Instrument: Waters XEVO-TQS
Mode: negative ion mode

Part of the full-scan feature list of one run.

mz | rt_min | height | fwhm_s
235.656 | 8.19 | 1.3e8 | 8
235.592 | 8.19 | 1.3e8 | 8
235.528 | 8.19 | 1.3e8 | 11
235.912 | 8.19 | 1.3e8 | 8
196.796 | 8.36 | 9.5e7 | 11
196.732 | 8.36 | 9.3e7 | 11
196.860 | 8.36 | 9.3e7 | 11
196.988 | 8.36 | 8.7e7 | 11
196.924 | 8.36 | 8.7e7 | 11
197.116 | 8.36 | 7.9e7 | 11
197.052 | 8.36 | 7.9e7 | 11
196.668 | 8.36 | 7.4e7 | 11
196.604 | 8.36 | 6.8e7 | 11
197.180 | 8.36 | 6.5e7 | 11
196.540 | 8.36 | 5.7e7 | 11
197.244 | 8.36 | 5.1e7 | 11
196.476 | 8.36 | 4.9e7 | 11
197.308 | 8.36 | 3.2e7 | 11
196.412 | 8.36 | 3.0e7 | 11
197.372 | 8.36 | 2.0e7 | 11
196.348 | 8.36 | 1.8e7 | 13
190.714 | 8.45 | 2.2e7 | 13
190.650 | 8.45 | 2.0e7 | 13
190.522 | 8.45 | 1.9e7 | 13
190.458 | 8.45 | 1.4e7 | 13
190.906 | 8.50 | 3.0e7 | 13
191.034 | 8.50 | 2.7e7 | 16
190.970 | 8.50 | 2.6e7 | 16
191.162 | 8.50 | 2.5e7 | 13
191.098 | 8.50 | 2.4e7 | 16
190.778 | 8.50 | 2.3e7 | 13
190.842 | 8.50 | 2.3e7 | 16
191.226 | 8.50 | 2.0e7 | 13
190.586 | 8.50 | 1.7e7 | 16
191.290 | 8.50 | 1.6e7 | 13
249.164 | 8.54 | 1.8e7 | 16
266.129 | 8.58 | 1.2e7 | 13
265.041 | 8.63 | 1.3e8 | 8
264.913 | 8.63 | 1.2e8 | 8
264.977 | 8.63 | 1.2e8 | 8
264.849 | 8.63 | 1.2e8 | 8
265.169 | 8.63 | 1.1e8 | 11
265.105 | 8.63 | 1.1e8 | 11
264.785 | 8.63 | 1.1e8 | 11
264.721 | 8.63 | 1.1e8 | 11
264.657 | 8.63 | 1.0e8 | 11
265.233 | 8.63 | 9.7e7 | 8
264.593 | 8.63 | 8.7e7 | 13
264.529 | 8.63 | 7.7e7 | 11
265.297 | 8.63 | 6.9e7 | 11
265.361 | 8.63 | 3.9e7 | 13
265.425 | 8.63 | 2.6e7 | 13
265.873 | 8.63 | 1.4e7 | 11
230.855 | 8.80 | 7.0e7 | 16
230.599 | 8.80 | 5.2e7 | 13
230.471 | 8.80 | 3.2e7 | 11
95.128 | 11.83 | 1.3e7 | 111
94.808 | 12.27 | 1.3e7 | 119
